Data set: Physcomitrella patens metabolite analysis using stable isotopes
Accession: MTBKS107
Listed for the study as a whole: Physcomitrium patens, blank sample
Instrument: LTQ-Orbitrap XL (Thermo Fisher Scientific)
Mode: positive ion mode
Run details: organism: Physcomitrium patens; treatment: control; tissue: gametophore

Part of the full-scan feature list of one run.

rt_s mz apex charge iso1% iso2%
1073 283.081 2.2e4 - - -
1076 294.101 3.6e4 - - -
1076 412.146 1.5e4 2 30 -
1078 433.098 7.8e4 1 20 -
1078 388.088 5.8e4 1 14 -
1078 457.112 3.2e4 - - -
1078 415.087 2.2e4 - - -
1078 397.077 2.0e4 - - -
1081 407.280 2.3e4 1 23 -
1081 112.018 2.0e4 - - -
1081 377.087 1.5e4 - - -
1081 584.046 1.5e4 - - -
1081 486.009 1.4e4 1 38 -
1081 341.683 1.4e4 - - -
1083 351.071 1.4e5 1 16 -
1083 369.082 8.9e4 1 16 -
1083 249.060 8.3e4 - - -
1083 231.050 7.5e4 1 6 -
1083 531.134 5.3e4 1 20 -
1083 367.160 4.6e4 1 15 -
1083 482.038 3.7e4 - - -
1083 349.149 3.7e4 - - -
1083 204.144 3.6e4 - - -
1083 384.187 3.6e4 - - -
1083 395.097 3.6e4 - - -
1083 495.113 2.9e4 - - -
1083 355.169 2.4e4 - - -
1083 398.166 2.1e4 1 21 -
1083 377.641 2.0e4 2 44 -
1083 127.039 1.6e4 - - -
1083 790.203 1.5e4 - - -
1086 427.157 1.2e5 1 16 -
1086 447.113 4.5e4 - - -
1086 702.187 2.1e4 - - -
1086 429.103 2.1e4 - - -
1086 300.199 1.9e4 - - -
1086 210.042 1.7e4 - - -
1086 273.017 1.7e4 - - -
1086 411.092 1.4e4 - - -
1088 360.129 1.0e5 1 12 -
1088 397.993 9.3e4 1 17 -
1088 614.172 8.0e4 1 28 -
1088 316.103 7.7e4 1 15 -
1088 369.040 4.5e4 1 26 -
1088 394.022 4.3e4 1 15 14
1088 181.050 4.3e4 - - -
1088 281.066 4.2e4 - - -
1088 356.218 3.8e4 - - -
1088 231.990 3.3e4 - - -
1088 650.056 2.2e4 - - -
1088 651.065 1.9e4 - - -
1088 621.103 1.9e4 - - -
1088 251.096 1.6e4 - - -
1088 912.240 1.6e4 - - -
1088 253.165 1.4e4 - - -
1091 278.106 2.0e4 - - -
1091 294.101 1.7e4 - - -
1093 452.213 2.6e4 - - -
1095 344.228 1.2e5 1 15 -
1095 171.149 1.1e5 - - -
1095 158.961 1.1e5 - - -
1095 273.217 7.7e4 1 15 -
1095 327.201 3.4e4 - - -
1095 441.788 2.3e4 2 35 -
1098 411.186 1.1e5 1 16 -
1098 738.280 5.6e4 1 35 9
1098 294.861 5.1e4 3 63 -
1098 418.171 2.8e4 - - -
1098 420.150 2.6e4 - - -
1098 245.186 2.1e4 - - -
1098 770.270 1.9e4 1 44 -
1098 385.113 1.7e4 - - -
1098 218.558 1.6e4 - - -
1100 762.245 1.1e5 1 36 10
1100 467.051 1.0e5 1 7 11
1100 392.710 8.7e4 2 40 -
1100 233.081 6.2e4 - - -
1100 468.059 6.2e4 1 19 6
1100 301.071 5.9e4 1 16 -
1100 234.533 4.2e4 - - -
1100 191.070 4.0e4 - - -
1100 215.070 3.9e4 - - -
1100 226.547 3.8e4 2 22 -
1100 395.095 3.1e4 1 21 -
1100 621.166 2.9e4 - - -
1100 397.071 2.8e4 - - -
1100 427.032 1.9e4 1 16 -
1100 443.076 1.6e4 - - -
1100 371.641 1.4e4 - - -
1102 130.065 4.5e4 - - -
1102 416.302 3.2e4 1 20 -
1102 283.155 2.3e4 - - -
1102 353.234 2.0e4 1 21 -
1102 222.652 2.0e4 2 35 -
1102 224.176 1.8e4 - - -
1102 126.103 1.6e4 - - -
1102 452.176 1.6e4 1 17 -
1102 435.150 1.5e4 - - -
1104 387.129 9.9e4 1 13 -
1104 206.653 8.8e4 1 17 88
1104 206.660 8.4e4 2 22 -
1104 206.661 7.1e4 2 26 -
1104 369.118 3.6e4 1 14 -
1104 412.316 2.5e4 - - -
1104 333.097 1.9e4 - - -
1104 594.229 1.6e4 1 27 -
1104 197.041 1.4e4 - - -
1106 404.155 1.1e5 1 14 -
1106 351.040 1.7e4 - - -
1106 273.145 1.5e4 - - -
1108 171.149 1.2e5 - - -
1108 111.020 8.6e4 - - -
1108 112.018 3.1e4 - - -
1108 184.961 2.4e4 - - -
1108 464.166 1.9e4 - - -
1108 303.884 1.9e4 - - -
1108 201.008 1.5e4 - - -
1108 184.986 1.5e4 - - -
1110 165.055 5.0e4 - - -
1110 327.108 2.6e4 - - -
1110 309.097 2.3e4 - - -
1110 380.019 2.0e4 - - -
1110 837.071 1.6e4 3 147 -
1112 428.176 2.2e4 - - -
1112 445.277 2.2e4 - - -
1112 534.212 2.1e4 1 22 -
1112 205.649 1.8e4 - - -
1115 578.227 3.5e4 1 25 -
1115 434.129 1.9e4 - - -
1117 130.159 8.1e4 - - -
1117 294.101 3.2e4 - - -
1117 408.177 2.9e4 1 19 -
1119 401.108 1.2e5 1 17 -
1119 492.186 5.9e4 2 62 -
1119 383.097 3.3e4 - - -
1119 553.214 2.2e4 - - -
1119 112.018 1.4e4 - - -
1121 300.199 9.6e4 2 31 -
1121 424.172 6.3e4 1 17 -
1121 310.092 5.1e4 1 11 -
1121 405.234 4.8e4 - - -
1123 373.296 9.9e4 1 19 -
1123 738.280 5.7e4 1 38 6
1123 599.390 3.2e4 1 31 -
1123 259.202 2.9e4 - - -
1123 572.255 2.3e4 1 21 -
1123 377.641 2.2e4 2 36 -
1126 508.312 2.9e4 1 30 -
1128 411.150 4.7e4 - - -
1128 770.270 3.3e4 - - -
1128 307.175 2.8e4 - - -
1128 434.166 1.4e4 - - -
1131 396.190 2.5e4 2 52 -
1131 376.223 1.8e4 - - -
1134 274.238 5.7e4 1 12 -
1134 886.465 2.9e4 2 105 -
1134 154.990 1.4e4 - - -
1136 337.212 1.1e5 1 15 -
1136 361.113 1.3e4 - - -
1139 388.254 7.7e4 1 13 -
1139 260.258 6.9e4 1 15 -
1139 114.091 3.1e4 - - -
1139 450.161 2.3e4 - - -
1139 130.008 2.0e4 - - -
1139 371.228 1.9e4 - - -
1141 158.961 1.2e5 - - -
1141 443.170 4.1e4 2 40 -
1141 314.217 2.2e4 1 13 -
1141 245.186 1.5e4 - - -
1144 174.112 9.3e4 - - -
1144 531.135 8.8e4 1 22 -
1144 548.161 4.8e4 1 19 -
1144 406.747 4.0e4 2 25 -
1144 156.102 3.0e4 - - -
1144 219.170 2.5e4 - - -
1144 451.168 2.5e4 2 50 -
1144 438.197 2.2e4 - - -
1144 403.160 1.7e4 - - -
1144 407.148 1.5e4 - - -
1144 305.189 1.5e4 - - -
1146 374.145 1.3e5 1 15 -
1146 382.161 7.4e4 1 13 -
1146 404.155 3.6e4 1 17 -
1146 410.166 2.9e4 1 14 -
1146 352.142 2.5e4 - - -
1146 381.139 2.4e4 - - -
1146 438.151 1.9e4 - - -
1146 375.129 1.4e4 - - -
1149 372.093 6.7e4 1 13 -
1149 147.044 5.2e4 - - -
1149 358.197 4.0e4 - - -
1149 217.097 3.4e4 - - -
1149 398.166 2.5e4 - - -
1149 355.066 2.3e4 1 12 -
1149 487.240 1.6e4 - - -
1149 236.095 1.4e4 - - -
1152 171.149 1.2e5 - - -
1152 730.883 3.3e4 2 68 -
1157 690.217 2.2e4 1 33 -
1159 205.649 4.1e4 2 19 -
